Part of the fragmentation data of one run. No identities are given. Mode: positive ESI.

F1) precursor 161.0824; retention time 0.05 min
79.029, 9; 92.050, 9; 93.045, 58; 95.060, 15; 96.044, 22; 105.045, 3; 105.070, 9; 107.060, 7; 108.056, 7; 111.055, 3; 119.060, 16; 119.086, 8; 120.056, 84; 121.064, 24; 133.102, 7; 134.071, 19; 146.072, 3; 161.082, 100

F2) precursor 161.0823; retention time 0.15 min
79.029, 8; 80.050, 3; 92.050, 7; 93.045, 56; 95.060, 17; 96.045, 19; 105.070, 14; 107.061, 4; 108.056, 6; 111.055, 9; 119.060, 21; 119.086, 3; 120.056, 84; 121.064, 26; 133.101, 9; 134.071, 19; 136.051, 3; 161.082, 100

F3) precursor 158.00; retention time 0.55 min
78.997, 13; 97.008, 37; 106.992, 62; 111.968, 4; 125.003, 100; 158.003, 3

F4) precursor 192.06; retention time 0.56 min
82.014, 6; 86.993, 4; 100.024, 12; 105.003, 4; 110.009, 20; 118.035, 3; 128.019, 100; 132.903, 3; 146.030, 14; 151.035, 3

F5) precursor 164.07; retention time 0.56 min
82.014, 25; 100.024, 100; 118.035, 27; 123.040, 6; 141.051, 2

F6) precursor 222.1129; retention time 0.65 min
84.045, 1; 86.060, 2; 91.054, 6; 119.049, 20; 126.055, 2; 135.044, 6; 138.055, 5; 144.066, 1; 162.091, 1; 163.039, 33; 163.075, 2; 176.107, 1; 178.123, 21; 204.086, 2; 204.102, 2; 222.113, 100

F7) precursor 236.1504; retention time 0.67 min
85.028, 2; 98.060, 2; 126.055, 7; 138.056, 2; 144.103, 2; 149.060, 23; 162.091, 2; 176.107, 5; 177.055, 42; 178.089, 5; 190.123, 5; 191.118, 2; 204.087, 2; 218.082, 2; 218.100, 2; 218.117, 13; 219.114, 2; 236.149, 100

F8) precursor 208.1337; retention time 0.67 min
84.960, 23; 102.970, 4; 105.070, 2; 107.049, 8; 125.986, 4; 143.997, 7; 146.118, 2; 149.060, 68; 166.867, 1; 190.123, 2; 208.134, 100

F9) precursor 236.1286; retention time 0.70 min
84.960, 1; 86.096, 1; 87.044, 1; 91.925, 1; 121.076, 2; 149.060, 3; 168.066, 1; 176.107, 1; 177.055, 20; 178.088, 1; 190.086, 1; 190.122, 1; 190.966, 1; 192.103, 1; 200.055, 1; 218.118, 4; 236.128, 100

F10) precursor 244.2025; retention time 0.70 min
83.086, 2; 84.081, 2; 100.076, 3; 100.112, 80; 108.120, 2; 111.044, 2; 114.092, 2; 117.139, 3; 128.071, 6; 166.867, 3; 209.165, 28; 227.176, 24; 244.202, 100

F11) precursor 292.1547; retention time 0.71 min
84.081, 1; 149.085, 1; 156.876, 1; 186.128, 1; 192.962, 1; 237.232, 1; 274.147, 1; 292.155, 100

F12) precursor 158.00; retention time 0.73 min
78.997, 9; 84.960, 100; 97.008, 22; 102.970, 14; 106.992, 37; 120.981, 3; 125.003, 65; 125.986, 2; 143.997, 2

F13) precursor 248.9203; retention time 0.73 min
149.060, 3; 166.867, 100; 207.894, 7; 225.904, 16; 234.952, 4; 243.914, 17

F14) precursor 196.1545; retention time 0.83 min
80.945, 17; 81.953, 2; 89.060, 2; 116.966, 34; 130.982, 24; 131.953, 14; 142.982, 4; 144.961, 9; 144.998, 67; 146.977, 3; 154.931, 4; 154.943, 5; 154.982, 15; 159.984, 5; 172.943, 16; 172.953, 15; 172.993, 100; 190.954, 13

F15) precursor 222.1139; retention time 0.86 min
91.054, 14; 107.049, 3; 118.041, 3; 119.049, 41; 135.044, 12; 163.039, 10; 178.123, 43; 222.113, 100

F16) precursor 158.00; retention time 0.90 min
78.997, 12; 97.008, 36; 106.992, 58; 125.003, 100

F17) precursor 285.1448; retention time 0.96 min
97.028, 10; 110.018, 1; 149.919, 1; 194.060, 1; 197.092, 10; 224.115, 6; 225.124, 5; 226.131, 2; 239.102, 10; 239.139, 6; 249.124, 1; 252.110, 7; 270.121, 12; 285.144, 100

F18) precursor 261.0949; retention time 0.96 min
83.029, 1; 89.002, 1; 139.087, 4; 163.087, 1; 184.145, 1; 201.124, 3; 205.123, 2; 205.844, 1; 216.134, 1; 217.135, 1; 229.069, 3; 229.119, 1; 237.909, 3; 261.095, 100

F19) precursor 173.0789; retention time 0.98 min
90.903, 2; 99.003, 4; 99.044, 1; 104.009, 1; 105.935, 2; 113.964, 2; 122.019, 22; 123.945, 1; 127.032, 1; 127.076, 1; 128.951, 4; 131.930, 2; 132.004, 8; 146.961, 3; 148.977, 1; 149.941, 4; 150.014, 33; 173.079, 100

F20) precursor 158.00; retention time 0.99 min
78.997, 12; 97.008, 36; 106.992, 59; 125.003, 100; 158.003, 3

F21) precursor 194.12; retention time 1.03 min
82.934, 1; 107.049, 5; 135.044, 48; 138.066, 1; 141.971, 8; 142.978, 5; 147.957, 1; 156.957, 1; 170.973, 13; 194.118, 100

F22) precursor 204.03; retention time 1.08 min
153.016, 6; 171.027, 12; 173.006, 3; 181.011, 100; 182.990, 16; 204.027, 3

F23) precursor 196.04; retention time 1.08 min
89.060, 2; 113.964, 4; 151.097, 3; 153.016, 3; 155.012, 36; 156.991, 4; 171.027, 5; 172.976, 2; 173.022, 100; 175.002, 23; 178.028, 15; 190.985, 3; 196.038, 42

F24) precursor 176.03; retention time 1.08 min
78.997, 5; 97.008, 12; 106.992, 35; 120.081, 4; 125.003, 56; 153.016, 42; 154.995, 7; 158.003, 23; 171.027, 100; 173.006, 30

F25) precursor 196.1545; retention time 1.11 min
89.060, 3; 113.964, 3; 151.097, 3; 155.012, 37; 156.991, 4; 171.026, 4; 172.975, 5; 173.022, 100; 175.001, 21; 178.028, 17; 190.985, 5

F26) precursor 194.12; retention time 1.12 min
107.049, 4; 135.044, 52; 141.970, 4; 142.978, 3; 153.016, 17; 154.995, 2; 170.973, 7; 171.027, 34; 173.006, 10; 176.032, 4; 194.118, 100

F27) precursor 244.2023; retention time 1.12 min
83.086, 2; 86.097, 2; 100.112, 84; 114.092, 2; 117.139, 5; 128.071, 5; 139.086, 2; 156.077, 5; 209.165, 26; 227.176, 20; 244.202, 100

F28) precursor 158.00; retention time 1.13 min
78.997, 13; 97.008, 34; 106.992, 57; 125.003, 100; 158.003, 3

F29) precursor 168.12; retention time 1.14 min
80.945, 2; 84.960, 55; 85.963, 13; 89.060, 100; 102.970, 9; 107.070, 5; 116.966, 13; 126.055, 2; 133.086, 13; 139.982, 11; 143.997, 3; 151.097, 54

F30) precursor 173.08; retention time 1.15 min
90.903, 1; 99.003, 4; 122.019, 27; 130.967, 1; 131.930, 3; 132.004, 10; 148.978, 1; 149.941, 5; 149.980, 2; 150.014, 42; 173.079, 100

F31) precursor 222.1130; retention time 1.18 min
91.054, 8; 119.049, 27; 135.044, 5; 148.076, 1; 163.039, 7; 163.076, 3; 176.109, 1; 178.086, 2; 178.123, 25; 204.066, 2; 204.102, 4; 222.113, 100

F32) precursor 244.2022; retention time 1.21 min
83.086, 3; 100.076, 2; 100.112, 77; 111.044, 2; 114.092, 5; 117.139, 4; 128.070, 4; 131.118, 2; 139.087, 2; 209.165, 26; 227.176, 24; 244.202, 100

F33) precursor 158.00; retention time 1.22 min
78.997, 12; 97.008, 35; 106.992, 58; 125.003, 100

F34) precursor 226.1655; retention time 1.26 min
134.097, 45; 150.091, 4; 161.969, 4; 174.985, 7; 184.970, 100; 203.020, 4; 207.986, 5; 215.138, 5

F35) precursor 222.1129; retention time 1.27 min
91.054, 8; 118.042, 1; 119.049, 25; 128.890, 1; 133.064, 1; 135.044, 6; 139.123, 1; 163.039, 9; 163.075, 3; 170.043, 1; 178.123, 28; 204.102, 2; 222.113, 100

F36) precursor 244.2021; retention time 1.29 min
83.086, 3; 100.112, 75; 111.044, 2; 114.092, 10; 117.139, 4; 128.071, 4; 131.118, 4; 209.165, 24; 227.176, 26; 244.202, 100

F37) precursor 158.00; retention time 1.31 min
78.997, 13; 97.008, 37; 106.992, 61; 125.003, 100; 158.003, 2

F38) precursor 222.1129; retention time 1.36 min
91.054, 8; 119.049, 29; 120.081, 2; 135.044, 7; 163.039, 12; 163.074, 2; 176.108, 2; 178.087, 1; 178.123, 28; 204.102, 5; 222.113, 100

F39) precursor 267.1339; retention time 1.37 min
76.037, 1; 84.960, 1; 87.106, 1; 89.016, 1; 89.060, 1; 95.942, 1; 120.081, 5; 161.098, 1; 163.087, 2; 170.045, 1; 179.082, 2; 194.104, 2; 195.113, 7; 221.129, 14; 249.003, 2; 249.098, 2; 249.123, 26; 267.134, 100

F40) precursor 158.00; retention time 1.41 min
78.997, 12; 97.008, 34; 106.992, 58; 125.003, 100; 158.003, 3

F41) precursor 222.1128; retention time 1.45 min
91.054, 7; 116.071, 2; 118.041, 1; 119.049, 26; 133.064, 1; 135.045, 9; 154.983, 1; 163.039, 18; 163.075, 2; 178.123, 28; 204.101, 2; 204.137, 3; 222.113, 100

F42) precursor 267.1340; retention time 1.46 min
95.086, 1; 109.101, 1; 120.081, 2; 159.081, 1; 159.116, 1; 163.087, 2; 194.105, 1; 195.113, 6; 205.219, 1; 220.906, 1; 221.129, 12; 249.038, 1; 249.087, 2; 249.124, 25; 250.108, 1; 267.134, 100

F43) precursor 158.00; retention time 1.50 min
78.997, 14; 97.008, 37; 106.992, 63; 111.969, 2; 125.003, 100; 158.003, 2

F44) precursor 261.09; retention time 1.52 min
101.042, 15; 140.071, 4; 172.043, 100; 215.085, 5; 244.064, 7; 261.090, 14

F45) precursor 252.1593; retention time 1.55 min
85.028, 1; 104.107, 7; 122.058, 25; 164.144, 1; 165.103, 1; 192.101, 1; 193.099, 1; 206.120, 1; 207.113, 1; 234.112, 1; 234.148, 1; 252.160, 100

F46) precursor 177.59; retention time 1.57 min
91.054, 7; 119.049, 30; 128.055, 42; 128.951, 6; 135.946, 4; 137.060, 100; 146.065, 5; 146.961, 3; 160.055, 3

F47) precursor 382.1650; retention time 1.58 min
84.960, 16; 184.028, 60; 202.039, 100; 220.050, 6; 283.096, 29

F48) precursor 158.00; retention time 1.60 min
78.997, 13; 97.008, 37; 106.992, 59; 111.968, 3; 125.003, 100; 137.060, 2; 158.004, 3

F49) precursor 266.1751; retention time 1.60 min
84.960, 9; 150.078, 1; 184.028, 15; 194.050, 6; 202.039, 28; 210.267, 1; 248.089, 1; 248.166, 2; 266.175, 100

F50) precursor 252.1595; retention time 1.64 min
104.107, 4; 108.081, 1; 122.058, 17; 185.801, 1; 200.919, 1; 210.951, 1; 222.120, 1; 234.112, 6; 234.149, 1; 252.160, 100

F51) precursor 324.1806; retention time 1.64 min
84.960, 2; 164.071, 1; 184.028, 4; 202.039, 13; 216.035, 2; 306.101, 1; 306.174, 2; 307.097, 2; 324.182, 100

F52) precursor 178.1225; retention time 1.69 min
88.022, 1; 91.054, 12; 119.049, 41; 178.123, 100

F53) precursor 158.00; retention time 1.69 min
78.997, 12; 97.008, 36; 106.992, 59; 125.003, 100; 126.044, 3; 148.019, 2; 158.003, 3

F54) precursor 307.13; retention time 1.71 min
89.924, 1; 158.918, 1; 207.096, 1; 210.766, 1; 243.085, 8; 245.130, 3; 259.295, 1; 271.105, 2; 289.118, 11; 289.151, 2; 307.129, 100

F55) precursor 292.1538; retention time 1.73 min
84.081, 1; 174.793, 1; 190.174, 1; 212.106, 1; 237.075, 1; 247.109, 1; 274.144, 2; 292.155, 100

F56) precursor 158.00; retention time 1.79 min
78.997, 15; 97.008, 34; 106.992, 58; 117.038, 3; 125.003, 100; 126.044, 6; 158.003, 2

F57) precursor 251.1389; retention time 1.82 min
96.028, 1; 101.094, 1; 110.061, 1; 118.849, 1; 135.081, 1; 153.147, 1; 163.087, 1; 176.938, 1; 178.109, 1; 179.118, 6; 205.134, 9; 206.118, 1; 207.114, 1; 215.117, 1; 232.928, 2; 233.092, 4; 233.129, 19; 251.140, 100

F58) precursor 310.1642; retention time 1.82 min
137.095, 2; 141.133, 1; 264.129, 1; 265.082, 1; 275.103, 1; 286.930, 2; 292.128, 5; 292.160, 2; 293.112, 2; 293.148, 1; 310.164, 100

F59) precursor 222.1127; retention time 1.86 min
91.054, 7; 107.049, 2; 107.086, 10; 116.071, 12; 119.049, 26; 135.044, 7; 145.065, 1; 150.092, 2; 163.039, 21; 163.075, 2; 174.984, 1; 176.089, 1; 178.123, 27; 188.025, 2; 204.102, 5; 204.138, 5; 222.113, 100

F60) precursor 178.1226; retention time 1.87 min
88.022, 1; 91.054, 13; 119.049, 44; 178.123, 100

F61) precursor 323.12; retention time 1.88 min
102.015, 3; 197.061, 3; 216.101, 4; 242.079, 4; 243.113, 3; 260.090, 4; 261.123, 6; 261.161, 4; 277.118, 16; 277.155, 4; 278.106, 3; 279.100, 4; 279.134, 3; 287.138, 4; 305.080, 6; 305.112, 45; 305.150, 16; 323.124, 100

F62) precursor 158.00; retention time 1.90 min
78.997, 13; 97.008, 36; 106.992, 57; 112.075, 2; 125.003, 100; 158.004, 2

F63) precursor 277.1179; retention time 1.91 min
99.043, 1; 121.101, 1; 130.049, 1; 189.090, 1; 213.103, 8; 214.085, 3; 215.119, 2; 231.113, 14; 232.098, 1; 232.133, 1; 233.129, 1; 235.170, 1; 242.081, 1; 259.108, 8; 259.140, 1; 260.092, 3; 260.128, 3; 277.118, 100

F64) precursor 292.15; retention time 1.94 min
192.103, 18; 232.133, 27; 246.149, 26; 247.109, 26; 256.133, 23; 274.145, 100; 274.181, 33; 275.107, 17; 275.140, 74

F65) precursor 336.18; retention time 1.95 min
123.080, 1; 149.047, 1; 291.133, 1; 318.104, 5; 318.138, 3; 318.173, 4; 319.128, 1; 336.181, 100

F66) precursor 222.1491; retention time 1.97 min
91.054, 1; 98.060, 3; 107.086, 10; 116.071, 13; 119.049, 3; 135.044, 1; 163.039, 3; 178.123, 4; 204.101, 1; 204.138, 1; 222.149, 100

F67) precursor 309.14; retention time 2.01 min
95.049, 6; 105.070, 5; 124.112, 39; 184.133, 6; 189.090, 6; 246.113, 5; 247.107, 6; 247.128, 5; 248.129, 16; 261.135, 29; 263.103, 6; 263.138, 18; 265.156, 6; 273.088, 8; 273.122, 14; 291.097, 28; 291.133, 100; 292.117, 9

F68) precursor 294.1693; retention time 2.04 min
138.055, 1; 151.075, 1; 194.122, 1; 208.133, 1; 220.097, 1; 234.150, 2; 249.123, 1; 276.126, 2; 276.161, 2; 277.120, 1; 294.170, 100

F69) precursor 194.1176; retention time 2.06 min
91.054, 1; 107.049, 4; 135.044, 45; 141.971, 1; 147.117, 5; 166.086, 3; 170.973, 1; 176.034, 1; 176.107, 3; 194.118, 100

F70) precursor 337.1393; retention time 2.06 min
147.081, 2; 258.076, 1; 260.115, 2; 273.085, 2; 273.120, 5; 274.106, 1; 275.137, 4; 277.118, 2; 291.096, 5; 291.133, 4; 301.080, 2; 301.116, 8; 301.150, 2; 319.090, 6; 319.128, 39; 319.166, 4; 320.114, 2; 337.140, 100

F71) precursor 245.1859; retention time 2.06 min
83.086, 4; 100.112, 87; 111.044, 3; 117.139, 8; 209.165, 21; 210.149, 3; 227.176, 11; 245.186, 100

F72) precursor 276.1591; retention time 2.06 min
84.045, 1; 99.044, 1; 102.055, 1; 110.060, 1; 111.044, 1; 120.081, 1; 126.055, 1; 130.050, 4; 168.066, 1; 174.091, 1; 175.075, 1; 230.118, 1; 230.153, 1; 234.952, 1; 258.042, 1; 258.125, 1; 258.150, 3; 276.159, 100

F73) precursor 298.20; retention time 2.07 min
80.050, 6; 83.086, 10; 88.039, 7; 95.086, 5; 121.101, 2; 126.055, 30; 137.096, 9; 152.071, 2; 168.102, 24; 186.113, 62; 193.158, 5; 234.184, 3; 238.143, 3; 240.159, 3; 253.119, 3; 280.156, 6; 280.190, 44; 298.201, 100

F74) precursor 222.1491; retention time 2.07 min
91.054, 1; 98.060, 3; 107.086, 12; 116.071, 15; 119.049, 1; 163.039, 1; 178.123, 2; 204.139, 1; 222.149, 100

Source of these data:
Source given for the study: environmental samples
Mass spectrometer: Q Exactive
Preparation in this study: Seawater dissolved organic matter extracted by solid phase extraction on PPL cartridges; analysed by LC-MS/MS on a Q Exactive.
Study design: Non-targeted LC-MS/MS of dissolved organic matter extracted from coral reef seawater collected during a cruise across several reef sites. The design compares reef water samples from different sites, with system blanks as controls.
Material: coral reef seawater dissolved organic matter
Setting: coral reef
Extract: PPL solid phase extraction
Project: Coral Reef DOM - HRAMP
